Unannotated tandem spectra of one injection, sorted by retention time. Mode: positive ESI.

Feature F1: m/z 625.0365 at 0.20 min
540.0060:11 622.0282:100 623.0312:17

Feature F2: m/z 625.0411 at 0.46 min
477.9899:4 540.0070:11 622.0291:100 623.0323:17

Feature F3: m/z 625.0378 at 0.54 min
477.9892:4 540.0070:11 622.0291:100 623.0316:18

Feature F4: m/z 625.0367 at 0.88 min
477.9881:4 540.0064:11 622.0287:100 623.0319:18

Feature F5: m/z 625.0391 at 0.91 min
477.9905:4 540.0070:12 622.0284:100 623.0319:18

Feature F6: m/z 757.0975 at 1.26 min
136.0720:15 644.0110:100 645.0170:14

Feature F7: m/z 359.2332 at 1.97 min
202.1021:6 209.1637:7 237.1423:20 246.1484:100 247.1528:7 249.1558:11 265.1225:30 266.1241:10 283.1333:30 284.1410:6 301.1417:26 302.1429:6 311.1242:6 329.1403:10

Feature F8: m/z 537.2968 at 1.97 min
249.1577:15 265.1212:9 283.1338:15 284.1363:5 301.1429:27 311.1284:100 312.1315:16 313.1261:5 329.1381:69 330.1432:12 491.2944:15 492.2897:5

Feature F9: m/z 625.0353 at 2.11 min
477.9879:4 540.0065:11 622.0291:100 623.0321:18

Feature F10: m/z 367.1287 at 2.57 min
145.0168:22 163.0274:19 181.0394:12 189.0426:43 207.0518:35 215.0592:8 225.0643:9 233.0693:74 234.0710:9 251.0782:33 277.0952:88 299.0587:6 321.1221:100 322.1270:7

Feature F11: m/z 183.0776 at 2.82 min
100.9912:100 112.9898:11 117.0400:17 119.0004:39 124.9918:16 126.0447:10 135.0503:11 139.0499:23 143.0012:20 145.0164:81 148.0569:14 161.0649:23 163.0269:86 181.0373:15

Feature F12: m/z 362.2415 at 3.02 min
361.1820:14 362.1900:2 362.2409:100

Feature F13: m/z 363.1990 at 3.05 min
361.1834:100 363.1992:84

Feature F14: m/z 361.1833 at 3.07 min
215.1416:4 361.1837:100

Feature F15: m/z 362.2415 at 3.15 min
362.2415:100

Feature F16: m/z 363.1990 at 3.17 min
362.2412:25 363.1986:100

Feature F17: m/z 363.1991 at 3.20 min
362.2417:100 363.1984:95 363.2444:28

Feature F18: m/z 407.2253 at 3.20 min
405.2092:85 407.2249:100

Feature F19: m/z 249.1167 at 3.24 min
100.9910:52 119.0009:20 139.0515:28 145.0171:82 161.0638:64 163.0276:67 181.0384:17 183.0771:34 189.0429:100 205.0903:37 207.0532:54 227.1031:49 233.0696:99 249.1164:39

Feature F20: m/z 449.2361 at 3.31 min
133.0874:6 177.0699:6 449.2358:100

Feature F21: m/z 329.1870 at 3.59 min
73.0290:8 89.0599:100 90.0640:4 133.0851:67 173.0758:5 177.1121:29 199.0938:4 287.1465:5

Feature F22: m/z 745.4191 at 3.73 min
133.0855:1 745.4196:100

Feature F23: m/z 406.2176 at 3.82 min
73.0296:3 89.0593:8 133.0857:9 144.0753:4 166.0854:3 177.1120:7 189.0406:3 207.0565:4 218.0999:5 221.1396:3 233.0709:6 403.2051:4 403.7110:8 406.2178:100

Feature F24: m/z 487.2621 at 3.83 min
89.0590:7 233.0719:3 349.1849:7 393.2095:9 405.2097:5 428.2315:3 428.7348:3 437.2362:8 449.2352:3 481.2589:4 484.2532:14 484.7545:15 485.2570:3 487.2623:100

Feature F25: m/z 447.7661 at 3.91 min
89.0604:100 124.0803:8 133.0856:96 144.0777:34 145.0182:9 166.0887:12 177.1120:53 196.0855:12 218.1004:9 221.1368:10 233.0695:15 249.1177:8 321.1255:10 425.2241:17

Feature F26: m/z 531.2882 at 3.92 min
89.0604:3 133.0864:3 305.1589:1 349.1835:2 393.2096:3 437.2353:4 449.2361:2 481.2626:4 493.2642:2 525.2910:3 528.2798:8 528.7811:6 529.2803:3 531.2880:100

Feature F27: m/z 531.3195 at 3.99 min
89.0603:25 133.0860:22 145.0850:6 177.1118:8 494.2702:100 494.7697:65 495.2706:25 495.7760:6

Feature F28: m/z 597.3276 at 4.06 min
89.0603:3 133.0857:3 349.1845:2 393.2105:2 437.2368:2 481.2637:3 525.2885:2 537.2881:2 569.3121:3 581.3149:2 594.3184:7 594.8215:4 595.3217:2 597.3275:100

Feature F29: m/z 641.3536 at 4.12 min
89.0604:4 133.0857:5 177.1115:1 393.2114:2 437.2377:2 481.2615:2 525.2879:3 569.3137:3 581.3142:2 613.3378:2 638.3452:6 638.8478:3 639.3498:2 641.3536:100

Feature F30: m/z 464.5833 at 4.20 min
89.0600:67 133.0852:100 144.0755:28 177.1149:44 233.0700:35 251.0784:35 277.0946:47 361.1833:32 393.2103:45 405.2048:28 437.2323:83 438.2405:27 449.2376:84 462.9116:89

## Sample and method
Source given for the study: Marine Sediment
Instrument: impact
Sample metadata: extract: 50% methanol; method: C18 RP-UHPLC, positive mode, Bruker maXis Impact; material: marine reef sediment
Study: SEED Sediment Samples Dec 2018
